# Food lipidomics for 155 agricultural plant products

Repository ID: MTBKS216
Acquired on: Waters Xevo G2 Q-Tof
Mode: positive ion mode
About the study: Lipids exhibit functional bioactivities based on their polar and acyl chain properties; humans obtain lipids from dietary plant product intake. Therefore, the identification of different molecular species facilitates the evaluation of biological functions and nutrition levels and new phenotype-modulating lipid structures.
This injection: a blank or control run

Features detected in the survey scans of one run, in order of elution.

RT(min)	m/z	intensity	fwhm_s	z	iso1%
8.65	877.785	2.7e2	2	-	-
8.65	234.056	1.7e2	1	-	-
8.65	824.791	1.7e2	2	-	-
8.66	825.758	4.1e2	3	-	-
8.66	183.147	4.0e2	2	-	-
8.66	158.153	3.5e2	2	-	-
8.66	237.116	1.6e2	3	-	-
8.67	130.052	3.2e2	2	-	-
8.67	714.503	3.0e2	1	-	-
8.67	837.772	3.8e2	3	-	-
8.67	862.815	2.1e2	2	-	-
8.68	167.035	4.1e2	12	-	-
8.69	863.772	2.4e2	3	-	-
8.69	371.320	1.6e2	2	-	-
8.69	715.499	1.4e2	2	-	-
8.69	171.144	5.1e2	3	-	-
8.69	338.347	3.7e2	4	-	-
8.69	419.316	2.8e2	2	-	-
8.70	139.125	1.9e2	3	-	-
8.70	188.199	1.9e2	1	-	-
8.70	714.511	1.8e2	2	-	-
8.70	427.375	2.9e2	6	-	-
8.70	449.339	2.4e2	5	-	-
8.70	184.141	1.6e2	3	-	-
8.70	118.087	1.3e2	2	-	-
8.71	147.929	3.9e2	2	-	-
8.71	139.121	2.7e2	3	-	-
8.71	279.095	1.7e2	3	-	-
8.71	279.161	5.3e2	2	-	-
8.71	207.159	3.4e2	2	-	-
8.73	688.496	1.8e2	8	-	-
8.73	111.092	1.8e2	4	-	-
8.73	198.167	1.6e2	2	-	-
8.73	171.149	5.0e2	3	-	-
8.73	850.761	3.2e2	4	-	-
8.73	866.805	2.7e2	3	-	-
8.73	829.720	2.3e2	3	-	-
8.73	239.160	1.2e2	4	-	-
8.74	826.763	3.3e2	6	-	-
8.74	186.042	2.0e2	1	-	-
8.74	226.190	1.4e2	2	-	-
8.74	338.342	4.1e2	2	-	-
8.74	129.104	3.9e2	3	-	-
8.74	131.109	3.3e2	1	-	-
8.75	327.085	1.4e2	2	-	-
8.76	209.083	4.1e2	2	-	-
8.76	688.486	3.0e2	2	-	-
8.76	955.864	1.7e2	1	-	-
8.76	265.140	1.5e2	2	-	-
8.76	279.160	4.5e2	4	-	-
8.76	167.040	4.4e2	1	-	-
8.76	852.794	3.3e2	2	-	-
8.76	866.796	2.9e2	2	-	-
8.76	892.804	1.7e2	4	-	-
8.76	156.118	1.6e2	3	-	-
8.76	826.797	2.7e2	3	-	-
8.76	371.110	1.4e2	5	-	-
8.78	413.253	2.2e2	1	-	-
8.78	829.732	2.1e2	3	-	-
8.78	195.135	1.3e2	3	-	-
8.78	862.771	1.4e2	3	-	-
8.79	167.036	4.3e2	6	-	-
8.79	139.123	1.7e2	5	-	-
8.80	171.134	2.8e2	2	-	-
8.80	865.787	3.9e2	2	-	-
8.80	131.106	2.2e2	2	-	-
8.80	158.152	2.2e2	4	-	-
8.80	690.487	2.0e2	2	-	-
8.81	169.088	2.2e2	5	-	-
8.81	153.131	2.0e2	1	-	-
8.81	207.158	1.9e2	2	-	-
8.81	198.097	1.7e2	3	-	-
8.82	199.169	4.4e2	3	-	-
8.82	198.158	1.9e2	2	-	-
8.82	866.776	1.3e2	2	-	-
8.82	714.504	1.2e2	2	-	-
8.82	141.092	1.2e2	3	-	-
8.82	392.282	3.6e2	2	-	-
8.82	151.125	2.0e2	5	-	-
8.83	878.822	1.3e2	2	-	-
8.83	170.135	5.3e2	1	-	-
8.83	1218.399	2.0e2	2	-	-
8.83	279.095	1.9e2	2	-	-
8.83	450.358	1.2e2	2	-	-
8.84	194.124	2.9e2	2	-	-
8.84	207.169	2.6e2	2	-	-
8.84	188.955	5.2e2	3	-	-
8.84	839.789	2.3e2	1	-	-
8.84	300.293	1.3e2	2	-	-
8.85	209.081	3.0e2	2	-	-
8.85	419.319	2.1e2	3	-	-
8.85	892.798	4.9e2	2	-	-
8.85	855.729	2.2e2	2	-	-
8.86	279.161	4.9e2	3	-	-
8.86	878.802	2.1e2	3	-	-
8.86	338.354	1.7e2	2	-	-
8.86	271.271	1.6e2	3	-	-
8.87	167.031	2.8e2	4	-	-
8.87	1217.387	2.3e2	3	-	-
8.87	688.491	1.9e2	2	-	-
8.87	157.135	1.5e2	2	-	-
8.87	243.016	1.4e2	2	-	-
8.87	839.790	4.7e2	2	-	-
8.87	891.790	4.4e2	2	-	-
8.87	139.117	2.7e2	3	-	-
8.87	918.819	1.8e2	2	-	-
8.88	413.264	2.5e2	4	-	-
8.88	198.164	1.9e2	4	-	-
8.88	892.825	1.3e2	2	-	-
8.88	156.120	1.2e2	2	-	-
8.89	918.862	1.8e2	2	-	-
8.89	130.051	2.6e2	3	-	-
8.89	219.177	1.8e2	4	-	-
8.89	880.802	1.6e2	1	-	-
8.89	141.069	1.5e2	2	-	-
8.89	838.805	3.3e2	2	-	-
8.89	902.828	1.8e2	2	-	-
8.90	877.801	4.1e2	3	-	-
8.90	207.159	4.0e2	2	-	-
8.90	877.760	2.5e2	2	-	-
8.90	712.481	1.6e2	3	-	-
8.90	427.374	1.5e2	2	-	-
8.90	209.080	2.2e2	2	-	-
8.91	169.140	5.6e2	2	-	-
8.91	839.804	3.0e2	3	-	-
8.91	158.157	1.6e2	3	-	-
8.92	879.827	2.6e2	3	-	-
8.92	279.156	3.6e2	3	-	-
8.92	878.817	2.3e2	3	-	-
8.93	838.757	3.6e2	4	-	-
8.93	139.127	1.8e2	5	-	-
8.93	279.095	2.8e2	2	-	-
8.93	237.115	2.5e2	1	-	-
8.94	715.514	1.8e2	1	-	-
8.95	338.331	4.8e2	2	-	-
8.95	129.103	4.1e2	7	-	-
8.95	243.018	3.2e2	1	-	-
8.95	139.050	2.0e2	2	-	-
8.95	183.106	1.3e2	2	-	-
8.95	156.105	2.0e2	2	-	-
8.95	130.049	1.6e2	2	-	-
8.95	191.069	1.5e2	3	-	-
8.96	219.174	3.3e2	1	-	-
8.96	903.820	2.7e2	3	-	-
8.96	183.153	2.0e2	2	-	-
8.96	185.120	1.8e2	3	-	-
8.96	838.792	4.4e2	2	-	-
8.97	131.033	2.0e2	2	-	-
8.97	419.319	1.8e2	3	-	-
8.97	153.130	1.2e2	2	-	-
8.97	338.342	4.5e2	5	-	-
8.97	844.754	2.0e2	2	-	-
8.97	259.194	1.5e2	1	-	-
8.97	184.148	1.2e2	1	-	-
8.98	199.172	2.2e2	6	-	-
8.98	864.799	2.8e2	3	-	-
8.98	139.122	1.5e2	3	-	-
8.98	265.140	2.2e2	3	-	-
8.98	198.160	2.1e2	3	-	-
8.98	171.106	1.4e2	2	-	-
8.99	413.267	4.9e2	2	-	-
8.99	839.776	2.7e2	3	-	-
9.00	166.096	1.6e2	2	-	-
9.00	902.804	3.4e2	2	-	-
9.00	139.116	1.8e2	2	-	-
9.01	241.205	4.0e2	3	-	-
9.01	690.517	3.7e2	2	-	-
9.01	158.155	1.8e2	4	-	-
9.01	392.300	5.0e2	2	-	-
9.01	171.155	3.0e2	4	-	-
9.02	838.809	2.5e2	4	-	-
9.02	171.130	2.5e2	2	-	-
9.02	714.502	2.3e2	2	-	-
9.03	209.083	4.2e2	2	-	-
9.03	427.375	2.2e2	2	-	-
9.04	257.037	1.4e2	3	-	-
9.04	153.091	1.3e2	2	-	-
9.04	139.121	1.3e2	3	-	-
9.04	371.313	2.4e2	2	-	-
9.04	342.261	2.1e2	3	-	-
9.04	191.068	4.5e2	4	-	-
9.05	690.524	1.4e2	2	-	-
9.05	199.166	3.7e2	2	-	-
9.05	427.378	1.8e2	3	-	-
9.05	413.267	1.8e2	1	-	-
9.06	183.149	1.7e2	1	-	-
9.06	209.079	2.0e2	2	-	-
9.07	279.155	5.1e2	5	-	-
9.07	450.361	1.4e2	2	-	-
9.07	338.348	1.9e2	4	-	-
9.09	338.341	3.6e2	2	-	-
9.09	139.049	3.6e2	2	-	-
9.09	279.093	3.0e2	5	-	-
9.09	864.822	1.9e2	3	-	-
9.09	852.789	1.9e2	2	-	-
9.09	131.111	1.8e2	2	-	-
9.09	156.116	1.7e2	2	-	-
9.09	712.489	1.3e2	2	-	-
9.09	207.165	3.8e2	2	-	-
9.09	207.145	3.2e2	2	-	-
